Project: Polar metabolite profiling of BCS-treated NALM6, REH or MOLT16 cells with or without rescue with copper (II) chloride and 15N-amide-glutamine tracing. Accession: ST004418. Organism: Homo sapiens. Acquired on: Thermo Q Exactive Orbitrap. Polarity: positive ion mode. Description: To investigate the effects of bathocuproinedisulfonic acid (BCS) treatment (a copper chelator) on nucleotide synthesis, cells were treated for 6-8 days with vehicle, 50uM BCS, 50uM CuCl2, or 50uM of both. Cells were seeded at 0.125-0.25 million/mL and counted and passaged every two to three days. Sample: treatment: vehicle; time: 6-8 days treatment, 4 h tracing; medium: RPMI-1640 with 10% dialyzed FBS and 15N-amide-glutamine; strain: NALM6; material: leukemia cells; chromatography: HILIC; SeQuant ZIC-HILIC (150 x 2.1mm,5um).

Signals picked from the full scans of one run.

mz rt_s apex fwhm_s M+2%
128.968 1153 4.2e5 23 -
888.735 1153 3.7e5 25 -
128.915 1153 3.5e5 25 -
82.089 1153 1.9e5 12 -
128.924 1153 1.5e5 20 -
186.912 1153 1.3e5 23 -
170.950 1155 6.6e5 20 -
393.862 1155 4.9e5 7 -
128.966 1155 3.7e5 9 -
186.944 1155 3.0e5 22 -
133.080 1155 2.8e5 527 -
101.071 1155 1.5e5 17 -
316.919 1156 3.4e5 29 -
88.022 1156 2.2e5 23 -
128.981 1156 1.8e5 13 -
302.904 1156 1.7e5 28 -
150.027 1158 2.2e5 15 -
266.172 1158 2.1e5 65 -
226.905 1158 1.6e5 15 -
212.164 1158 1.4e5 45 -
89.071 1158 1.1e5 47 -
392.286 1159 6.3e5 528 -
327.007 1159 2.0e5 14 -
163.133 1159 1.8e5 50 -
329.004 1159 1.6e5 12 -
163.112 1161 2.1e5 47 -
433.329 1161 1.5e5 47 -
208.933 1161 1.5e5 9 -
418.870 1161 1.3e5 12 -
172.153 1162 3.4e5 528 -
770.808 1162 1.7e5 10 -
164.930 1162 1.0e5 18 -
116.071 1162 9.7e4 39 -
991.255 1162 9.0e4 13 -
180.964 1164 4.4e5 54 -
484.895 1164 2.2e5 26 -
132.089 1164 1.4e5 12 -
929.756 1164 9.7e4 10 -
276.194 1164 9.6e4 37 -
292.907 1165 1.6e5 13 -
949.261 1165 1.1e5 10 -
162.953 1165 1.0e5 13 -
414.268 1165 1.0e5 12 -
172.141 1165 9.0e4 39 -
131.086 1166 6.8e5 527 -
234.076 1166 1.9e5 15 -
117.102 1166 1.5e5 45 -
444.850 1166 8.9e4 15 -
120.972 1166 8.1e4 10 -
398.871 1166 6.9e4 7 -
419.314 1168 5.5e5 528 -
941.714 1168 1.1e5 9 -
198.186 1168 7.6e4 33 -
234.901 1169 1.0e5 7 -
218.948 1169 7.1e4 16 -
251.185 1169 6.8e4 33 -
145.134 1169 6.2e4 31 -
124.087 1171 6.4e5 6 -
136.062 1171 2.9e5 6 -
213.160 1171 1.9e5 52 -
138.056 1171 1.7e5 15 -
184.073 1171 1.1e5 13 -
130.050 1171 9.9e4 36 -
111.055 1171 9.6e4 33 -
90.091 1171 9.3e4 34 -
142.123 1171 7.0e4 34 -
239.148 1172 1.2e5 42 -
170.118 1172 6.9e4 34 -
163.075 1172 6.2e4 33 -
290.239 1174 1.4e5 43 -
735.803 1174 8.4e4 7 -
872.764 1174 7.8e4 7 -
227.183 1174 7.5e4 31 -
162.076 1174 6.7e4 33 -
163.039 1174 6.3e4 31 -
810.768 1174 6.2e4 6 -
244.190 1175 2.9e5 40 -
922.747 1175 1.1e5 9 -
799.776 1175 8.9e4 6 -
715.794 1175 7.6e4 7 -
642.806 1175 7.2e4 12 -
673.800 1175 6.5e4 6 -
549.807 1175 6.5e4 6 -
662.814 1175 6.4e4 7 -
608.802 1177 1.8e5 9 -
630.781 1177 1.8e5 12 -
732.800 1177 1.7e5 7 -
586.820 1177 1.7e5 10 -
692.780 1177 1.7e5 9 -
714.763 1177 1.6e5 10 -
608.776 1177 1.6e5 10 -
674.742 1177 1.5e5 10 -
652.765 1177 1.4e5 9 -
736.746 1177 1.2e5 10 -
816.782 1177 1.1e5 9 -
838.760 1177 1.1e5 9 -
798.744 1177 1.0e5 10 -
754.778 1177 9.7e4 10 -
900.765 1177 9.1e4 7 -
984.747 1177 8.5e4 7 -
